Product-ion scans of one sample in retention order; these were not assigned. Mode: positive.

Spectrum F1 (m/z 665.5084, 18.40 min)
BEGIN PEAKS
495.2665, 100;
309.2791, 89;
496.2699, 76;
439.2039, 71;
440.2069, 41;
383.1412, 25;
310.2824, 20;
497.2727, 19;
552.3334, 12;
551.3295, 11;
384.1446, 11;
327.0786, 10;
441.2098, 9;
95.0863, 8
END PEAKS

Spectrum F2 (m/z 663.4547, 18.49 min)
BEGIN PEAKS
439.2039, 100;
495.2659, 92;
383.1407, 47;
309.2789, 44;
440.2071, 32;
496.2691, 30;
57.0709, 17;
327.0773, 13;
384.1450, 10;
551.3278, 10;
278.2843, 8;
89.0605, 8;
95.0864, 7;
69.0706, 7
END PEAKS

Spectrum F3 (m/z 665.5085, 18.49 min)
BEGIN PEAKS
495.2661, 100;
439.2034, 68;
309.2789, 58;
496.2694, 47;
440.2067, 27;
383.1408, 25;
310.2826, 14;
551.3292, 14;
497.2729, 10;
552.3329, 8;
327.0776, 7;
384.1427, 6;
95.0862, 5;
278.2849, 5
END PEAKS

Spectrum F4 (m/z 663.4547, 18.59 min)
BEGIN PEAKS
439.2036, 100;
495.2661, 90;
383.1407, 55;
309.2789, 50;
440.2078, 31;
496.2697, 29;
57.0708, 19;
327.0775, 14;
278.2845, 12;
384.1439, 12;
89.0603, 9;
95.0861, 9;
69.0707, 9;
551.3284, 8
END PEAKS

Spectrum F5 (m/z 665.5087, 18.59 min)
BEGIN PEAKS
495.2663, 100;
309.2791, 75;
439.2039, 67;
496.2697, 49;
440.2072, 25;
383.1409, 22;
310.2820, 16;
551.3295, 16;
497.2740, 12;
278.2840, 12;
552.3329, 10;
95.0861, 8;
384.1447, 7;
327.0780, 7
END PEAKS

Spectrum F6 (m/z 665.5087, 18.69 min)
BEGIN PEAKS
495.2664, 100;
309.2789, 71;
439.2037, 64;
496.2698, 46;
440.2072, 26;
383.1413, 22;
310.2822, 18;
551.3297, 18;
278.2845, 14;
497.2734, 10;
327.0777, 9;
552.3335, 8;
384.1440, 8;
95.0861, 8
END PEAKS

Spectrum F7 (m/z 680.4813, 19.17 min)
BEGIN PEAKS
495.2663, 100;
439.2037, 57;
496.2699, 33;
278.2845, 20;
440.2064, 17;
383.1414, 14;
57.0709, 9;
551.3286, 9;
497.2714, 6;
279.2879, 5;
384.1452, 5;
71.0865, 5;
95.0864, 4;
69.0707, 4
END PEAKS

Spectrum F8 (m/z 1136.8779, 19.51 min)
BEGIN PEAKS
309.2789, 100;
310.2822, 27;
311.2938, 13;
95.0860, 9;
312.2923, 5;
81.0704, 5;
109.1015, 3;
83.0864, 3;
93.0707, 2;
121.1016, 2
END PEAKS

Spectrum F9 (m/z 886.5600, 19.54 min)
BEGIN PEAKS
547.2336, 100;
531.2392, 66;
548.2366, 43;
549.2506, 36;
559.2333, 35;
591.2628, 25;
607.2537, 24;
184.0733, 24;
515.2458, 22;
503.2473, 20;
532.2422, 19;
475.2139, 16;
550.2607, 16;
519.2382, 15
END PEAKS

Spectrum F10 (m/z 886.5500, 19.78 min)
BEGIN PEAKS
531.2399, 100;
547.2343, 79;
559.2356, 53;
549.2516, 46;
548.2375, 41;
591.2615, 35;
515.2459, 33;
503.2440, 31;
532.2421, 30;
609.2711, 27;
485.2343, 22;
550.2547, 21;
607.2563, 18;
475.2085, 15
END PEAKS

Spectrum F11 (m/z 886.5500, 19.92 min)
BEGIN PEAKS
531.2399, 100;
547.2345, 70;
549.2521, 57;
559.2344, 56;
503.2445, 41;
515.2455, 39;
591.2605, 38;
548.2380, 33;
485.2346, 31;
532.2441, 26;
609.2708, 26;
550.2556, 25;
607.2537, 22;
560.2369, 19
END PEAKS

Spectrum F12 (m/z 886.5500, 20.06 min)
BEGIN PEAKS
531.2394, 100;
559.2350, 46;
547.2339, 40;
549.2535, 40;
515.2445, 35;
503.2439, 35;
591.2611, 29;
485.2333, 28;
532.2419, 26;
548.2379, 25;
550.2576, 23;
609.2711, 21;
521.2584, 17;
475.2091, 13
END PEAKS

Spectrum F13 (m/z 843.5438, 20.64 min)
BEGIN PEAKS
184.0738, 100;
503.2441, 21;
86.0970, 15;
504.2481, 11;
185.0771, 8;
124.9999, 7;
565.2496, 4;
95.0862, 4;
81.0708, 3;
521.2549, 2;
69.0709, 2;
109.1018, 2;
687.6832, 2;
432.2246, 2
END PEAKS

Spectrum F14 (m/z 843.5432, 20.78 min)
BEGIN PEAKS
184.0737, 100;
503.2458, 18;
86.0973, 13;
565.2443, 8;
125.0000, 7;
504.2460, 7;
92.0842, 4;
521.2559, 3;
81.0706, 3;
185.0769, 3;
95.0862, 3;
69.0707, 2
END PEAKS

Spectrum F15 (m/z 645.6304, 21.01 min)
BEGIN PEAKS
627.6197, 100;
628.6246, 45;
278.2850, 12;
629.6239, 12;
69.0708, 5;
92.0916, 5;
57.0708, 4;
95.0864, 4;
71.0863, 4;
81.0706, 4;
83.0862, 4;
643.6500, 4;
97.1017, 3;
625.6056, 3
END PEAKS

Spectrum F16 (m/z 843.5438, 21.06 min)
BEGIN PEAKS
184.0736, 100;
503.2450, 19;
86.0972, 14;
125.0000, 7;
504.2471, 6;
95.0860, 3;
521.2539, 3;
81.0707, 3;
565.2455, 3;
121.1014, 3;
491.2108, 2;
185.0767, 2;
97.1022, 2;
159.1177, 2
END PEAKS

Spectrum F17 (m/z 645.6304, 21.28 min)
BEGIN PEAKS
627.6185, 100;
628.6232, 53;
629.6274, 13;
643.6563, 8;
278.2844, 4;
57.0707, 4;
81.0707, 2;
69.0708, 2
END PEAKS

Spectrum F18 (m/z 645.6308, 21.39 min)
BEGIN PEAKS
627.6190, 100;
628.6223, 49;
629.6240, 15;
643.6534, 9;
278.2845, 5;
57.0708, 4;
69.0706, 4
END PEAKS

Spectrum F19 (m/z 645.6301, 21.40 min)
BEGIN PEAKS
627.6188, 100;
628.6232, 50;
629.6279, 14;
278.2857, 9;
71.0866, 5;
97.1021, 2;
264.2684, 2;
57.0708, 2;
125.0714, 2;
550.5571, 2;
404.3874, 2;
95.0864, 2;
83.0863, 2
END PEAKS

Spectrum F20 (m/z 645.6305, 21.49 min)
BEGIN PEAKS
627.6191, 100;
628.6229, 50;
629.6257, 12;
643.6526, 11;
125.0713, 5;
278.2848, 5;
92.0914, 2
END PEAKS

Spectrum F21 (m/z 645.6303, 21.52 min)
BEGIN PEAKS
627.6189, 100;
628.6212, 52;
629.6258, 13;
278.2849, 6;
57.0708, 5;
69.0708, 4;
71.0864, 4;
586.5909, 2;
92.0842, 2;
630.6236, 2
END PEAKS

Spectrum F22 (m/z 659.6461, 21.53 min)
BEGIN PEAKS
641.6349, 100;
642.6391, 53;
643.6349, 13;
92.0912, 9;
81.0706, 5;
657.6567, 5;
69.0707, 4;
57.0708, 4;
71.0863, 4;
95.0863, 4;
125.0707, 4;
640.6148, 3;
83.0863, 3;
278.2839, 3
END PEAKS

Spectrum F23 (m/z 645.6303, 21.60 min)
BEGIN PEAKS
627.6193, 100;
628.6232, 53;
629.6255, 13;
643.6517, 12;
125.0712, 4;
57.0708, 3;
390.3714, 3;
278.2849, 3
END PEAKS

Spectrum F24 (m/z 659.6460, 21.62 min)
BEGIN PEAKS
641.6353, 100;
642.6388, 53;
643.6405, 13;
57.0708, 7;
69.0707, 6;
92.0913, 4;
95.0863, 4;
404.3877, 3;
71.0865, 3;
85.1021, 3;
278.2833, 3;
83.0864, 2;
657.6634, 2;
639.6133, 2
END PEAKS

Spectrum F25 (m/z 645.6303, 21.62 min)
BEGIN PEAKS
627.6192, 100;
628.6230, 57;
629.6255, 15;
278.2844, 6;
125.0713, 5;
57.0708, 5;
71.0864, 4;
81.0707, 2;
382.4052, 2
END PEAKS

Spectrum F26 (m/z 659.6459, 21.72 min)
BEGIN PEAKS
641.6355, 100;
642.6376, 50;
643.6391, 14;
404.3864, 6;
657.6624, 5;
69.0705, 5;
57.0708, 3;
125.0714, 3;
403.3688, 2;
278.2842, 2;
71.0865, 2;
95.0862, 2
END PEAKS

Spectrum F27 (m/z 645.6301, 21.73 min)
BEGIN PEAKS
627.6194, 100;
628.6233, 56;
629.6244, 13;
278.2853, 6;
71.0864, 5;
57.0709, 4;
125.0715, 4;
382.4066, 4
END PEAKS

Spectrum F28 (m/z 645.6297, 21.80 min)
BEGIN PEAKS
627.6188, 100;
628.6227, 46;
643.6506, 17;
629.6272, 13;
125.0712, 8;
71.0865, 4;
57.0708, 3;
69.0708, 3
END PEAKS

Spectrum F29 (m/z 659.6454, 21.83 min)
BEGIN PEAKS
641.6354, 100;
642.6384, 52;
643.6427, 15;
69.0707, 5;
404.3886, 4;
57.0709, 2;
109.1016, 2;
639.6127, 2
END PEAKS

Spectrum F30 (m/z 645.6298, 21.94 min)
BEGIN PEAKS
627.6188, 100;
628.6226, 59;
629.6271, 14;
125.0714, 10;
57.0708, 7;
278.2833, 6;
85.1020, 4;
71.0863, 4;
630.6296, 4;
109.1016, 2;
95.0861, 2
END PEAKS

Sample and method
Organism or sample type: Theonella swinhoei
MS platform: Q Exactive
Preparation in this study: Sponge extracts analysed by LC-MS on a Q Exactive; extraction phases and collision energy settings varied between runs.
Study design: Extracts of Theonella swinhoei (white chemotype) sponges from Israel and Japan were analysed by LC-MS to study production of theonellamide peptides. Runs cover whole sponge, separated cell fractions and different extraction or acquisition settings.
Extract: 1-phase extraction
Data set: Theonella swinhoei (white chemotype)
